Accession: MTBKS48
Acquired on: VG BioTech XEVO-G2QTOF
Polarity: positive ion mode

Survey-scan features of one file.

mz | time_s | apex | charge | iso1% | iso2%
463.121 | 225 | 1.1e3 | - | - | -
741.225 | 226 | 1.0e3 | - | - | -
287.055 | 228 | 2.7e3 | - | - | -
128.107 | 229 | 2.5e3 | - | - | -
189.095 | 231 | 1.4e3 | 1 | 15 | 12
186.957 | 236 | 1.3e3 | - | - | -
581.171 | 238 | 1.2e3 | - | - | -
165.128 | 239 | 2.6e3 | - | - | -
225.149 | 239 | 2.3e3 | - | - | -
579.171 | 239 | 2.2e4 | 1 | 36 | -
433.113 | 239 | 5.7e4 | 1 | 26 | 5
189.128 | 239 | 1.2e3 | 1 | 16 | -
287.056 | 239 | 3.7e3 | - | - | -
183.137 | 239 | 1.1e3 | 1 | 14 | -
207.138 | 240 | 4.6e3 | - | - | -
237.070 | 241 | 3.3e3 | - | - | -
399.121 | 241 | 1.2e3 | - | - | -
205.044 | 242 | 1.1e3 | - | - | -
206.051 | 242 | 1.3e3 | - | - | -
130.065 | 242 | 2.2e3 | - | - | -
160.076 | 242 | 3.5e3 | - | - | -
463.124 | 243 | 1.5e3 | - | - | -
219.102 | 243 | 2.2e3 | 1 | 15 | 5
206.083 | 244 | 1.1e3 | - | - | -
460.124 | 245 | 2.3e3 | 1 | 33 | 8
186.956 | 245 | 1.1e3 | - | - | -
202.123 | 246 | 1.8e3 | 1 | 17 | -
306.097 | 247 | 1.3e3 | - | - | -
292.081 | 247 | 1.2e3 | - | - | -
130.065 | 248 | 2.9e3 | 1 | 14 | -
355.119 | 248 | 1.2e3 | - | - | -
541.183 | 249 | 1.1e3 | 1 | 33 | -
355.117 | 249 | 1.4e3 | 1 | 29 | -
182.191 | 251 | 2.3e3 | - | - | -
188.111 | 252 | 8.5e3 | 1 | 12 | 4
189.115 | 252 | 1.3e3 | - | - | -
1075.168 | 253 | 1.4e3 | - | - | -
341.086 | 254 | 3.5e3 | 1 | 22 | -
325.057 | 254 | 2.0e3 | 1 | 17 | -
681.167 | 254 | 1.1e3 | - | - | -
207.066 | 254 | 1.6e5 | 1 | 13 | -
735.088 | 254 | 1.3e3 | 1 | 39 | 20
175.040 | 254 | 1.9e4 | 1 | 14 | -
323.077 | 254 | 5.3e3 | - | - | -
225.077 | 254 | 4.1e3 | - | - | -
340.080 | 255 | 9.3e3 | - | - | -
119.050 | 255 | 1.2e3 | - | - | -
391.065 | 255 | 1.0e3 | - | - | -
147.045 | 255 | 3.6e3 | 1 | 12 | -
179.071 | 255 | 1.2e3 | 1 | 15 | -
209.072 | 255 | 2.9e3 | - | - | -
383.114 | 255 | 2.0e3 | 1 | 24 | -
517.135 | 255 | 2.0e3 | - | - | -
513.104 | 255 | 2.5e3 | - | - | -
647.126 | 256 | 1.2e4 | 1 | 38 | -
239.093 | 256 | 3.3e3 | - | - | -
331.119 | 256 | 1.7e3 | - | - | -
457.110 | 256 | 1.2e3 | 1 | 18 | -
561.161 | 256 | 1.3e3 | 1 | 46 | -
649.128 | 256 | 1.2e3 | - | - | -
469.182 | 257 | 1.2e3 | - | - | -
176.047 | 257 | 1.0e3 | - | - | -
325.056 | 257 | 1.6e3 | - | - | -
335.161 | 258 | 1.9e3 | - | - | -
435.025 | 258 | 1.6e3 | - | - | -
358.113 | 258 | 2.4e3 | 1 | 28 | -
735.084 | 258 | 1.1e3 | - | - | -
339.072 | 259 | 1.1e3 | - | - | -
163.039 | 259 | 1.2e3 | 1 | 13 | -
379.043 | 259 | 2.8e3 | - | - | -
513.105 | 260 | 1.5e3 | - | - | -
165.103 | 262 | 2.6e3 | - | - | -
648.128 | 263 | 2.0e3 | - | - | -
114.038 | 263 | 3.5e3 | 1 | 9 | 7
178.036 | 263 | 3.6e3 | - | - | -
335.060 | 266 | 1.2e3 | - | - | -
191.144 | 266 | 1.5e3 | - | - | -
207.139 | 267 | 2.1e3 | - | - | -
204.114 | 268 | 1.4e3 | - | - | -
221.121 | 268 | 1.8e3 | 1 | 9 | -
237.113 | 268 | 2.3e3 | - | - | -
203.111 | 268 | 1.0e4 | - | - | -
186.957 | 272 | 1.0e3 | - | - | -
237.113 | 276 | 2.1e3 | - | - | -
191.144 | 277 | 1.4e3 | 1 | 16 | -
700.226 | 277 | 1.6e3 | 1 | 34 | 57
465.096 | 279 | 2.7e3 | - | - | -
647.125 | 279 | 1.2e3 | - | - | -
592.179 | 280 | 1.7e3 | - | - | -
575.177 | 280 | 1.8e4 | 1 | 33 | 9
208.069 | 280 | 1.1e3 | - | - | -
557.165 | 280 | 1.4e3 | - | - | -
351.107 | 280 | 1.0e3 | - | - | -
207.066 | 280 | 6.9e3 | - | - | -
222.098 | 283 | 1.2e3 | - | - | -
159.066 | 286 | 1.5e3 | - | - | -
158.962 | 289 | 2.3e3 | 1 | 8 | -
575.174 | 293 | 1.5e3 | 1 | 43 | -
352.111 | 294 | 1.3e3 | - | - | -
351.108 | 295 | 5.4e3 | - | - | -
207.066 | 295 | 1.3e4 | 1 | 12 | -
369.119 | 295 | 1.6e4 | 1 | 22 | -
202.127 | 295 | 2.8e4 | 1 | 14 | 7
138.128 | 296 | 2.0e3 | - | - | -
191.142 | 299 | 1.1e3 | - | - | -
191.144 | 301 | 1.7e3 | - | - | -
192.052 | 305 | 1.2e3 | - | - | -
325.108 | 308 | 1.8e3 | - | - | -
369.119 | 310 | 1.3e3 | - | - | -
186.957 | 311 | 1.2e3 | - | - | -
575.174 | 311 | 1.0e3 | - | - | -
160.076 | 313 | 2.1e3 | - | - | -
336.109 | 314 | 1.6e3 | - | - | -
207.066 | 316 | 4.4e3 | - | - | -
186.957 | 317 | 1.1e3 | - | - | -
575.178 | 317 | 2.9e3 | 1 | 27 | 9
236.114 | 319 | 3.6e3 | - | - | -
209.154 | 324 | 1.1e3 | - | - | -
161.096 | 325 | 1.1e3 | 1 | 16 | -
191.143 | 326 | 4.0e3 | - | - | -
525.197 | 326 | 1.7e3 | - | - | -
543.208 | 326 | 1.3e3 | - | - | -
421.183 | 326 | 1.0e3 | - | - | -
327.208 | 329 | 2.3e3 | - | - | -
186.954 | 334 | 1.0e3 | - | - | -
186.957 | 335 | 1.2e3 | - | - | -
188.201 | 346 | 1.0e3 | - | - | -
186.956 | 346 | 1.1e3 | - | - | -
232.134 | 377 | 1.0e3 | - | - | -
202.123 | 377 | 2.6e3 | - | - | -
269.202 | 379 | 1.1e3 | - | - | -
220.082 | 386 | 1.2e3 | - | - | -
675.265 | 422 | 1.0e3 | - | - | -
301.285 | 423 | 1.4e3 | 1 | 21 | -
181.123 | 424 | 1.4e3 | - | - | -
234.099 | 424 | 5.5e3 | 1 | 13 | -
158.154 | 426 | 1.1e3 | - | - | -
111.020 | 428 | 1.2e3 | - | - | -
225.197 | 433 | 2.3e3 | 1 | 19 | -
242.285 | 438 | 1.7e3 | - | - | -
158.961 | 456 | 1.1e3 | 1 | 8 | -
149.024 | 458 | 1.4e3 | 1 | 13 | -
316.285 | 462 | 1.2e3 | - | - | -
233.191 | 462 | 2.0e3 | 1 | 17 | -
158.961 | 464 | 1.1e3 | 1 | 6 | -
209.061 | 467 | 1.5e4 | 1 | 17 | -
194.117 | 485 | 1.3e3 | - | - | -
194.119 | 486 | 1.0e3 | 1 | 18 | -
111.020 | 487 | 1.6e3 | - | - | -
518.324 | 519 | 1.3e3 | - | - | -
181.123 | 524 | 1.2e3 | 1 | 23 | -
518.324 | 531 | 1.6e3 | 1 | 34 | -
112.018 | 556 | 1.2e3 | - | - | -
520.339 | 557 | 1.4e3 | - | - | -
520.339 | 569 | 1.7e3 | 1 | 33 | -
520.348 | 570 | 1.1e3 | - | - | -
326.377 | 571 | 1.1e3 | - | - | -
454.292 | 599 | 2.6e3 | - | - | -
613.410 | 599 | 3.2e3 | 1 | 44 | -
497.343 | 601 | 1.3e3 | 1 | 15 | -
277.180 | 601 | 1.4e3 | 1 | 27 | -
496.340 | 602 | 4.0e3 | - | - | -
149.024 | 616 | 2.3e3 | - | - | -
112.018 | 623 | 1.8e3 | - | - | -
228.234 | 632 | 1.7e3 | 1 | 23 | -
228.232 | 633 | 1.7e3 | - | - | -
139.988 | 635 | 1.5e3 | - | - | -
111.020 | 637 | 3.4e3 | - | - | -
184.986 | 637 | 1.1e3 | - | - | -
655.278 | 652 | 2.5e3 | 1 | 37 | 16
607.258 | 652 | 1.9e3 | 1 | 43 | 9
607.253 | 652 | 1.8e3 | 1 | 45 | 10
283.267 | 654 | 1.0e3 | - | - | -
556.443 | 654 | 1.3e3 | - | - | -
512.420 | 654 | 1.6e3 | 1 | 40 | -
245.227 | 654 | 1.5e3 | - | - | -
280.265 | 654 | 3.2e3 | 1 | 18 | -
263.238 | 654 | 2.7e3 | - | - | -
512.416 | 654 | 1.6e3 | 1 | 39 | -
468.394 | 654 | 1.3e3 | - | - | -
452.394 | 656 | 3.7e3 | - | - | -
319.283 | 656 | 1.8e3 | - | - | -
496.421 | 656 | 1.8e3 | 1 | 30 | -
451.363 | 656 | 1.2e3 | - | - | -
424.363 | 656 | 1.2e3 | - | - | -
377.325 | 656 | 1.0e3 | 1 | 34 | -
363.311 | 656 | 4.3e3 | 1 | 29 | -
422.381 | 656 | 1.3e3 | - | - | -
453.396 | 656 | 1.1e3 | - | - | -
377.329 | 656 | 1.5e3 | - | - | -
408.368 | 656 | 3.4e3 | - | - | -
510.438 | 656 | 1.8e3 | - | - | -
381.246 | 657 | 1.1e3 | - | - | -
570.457 | 657 | 1.5e3 | - | - | -
614.487 | 658 | 1.1e3 | 1 | 30 | -
263.237 | 658 | 1.2e3 | - | - | -
526.431 | 659 | 2.1e3 | - | - | -
591.391 | 659 | 1.1e3 | - | - | -
662.417 | 659 | 2.1e3 | - | - | -
465.378 | 659 | 1.7e3 | - | - | -
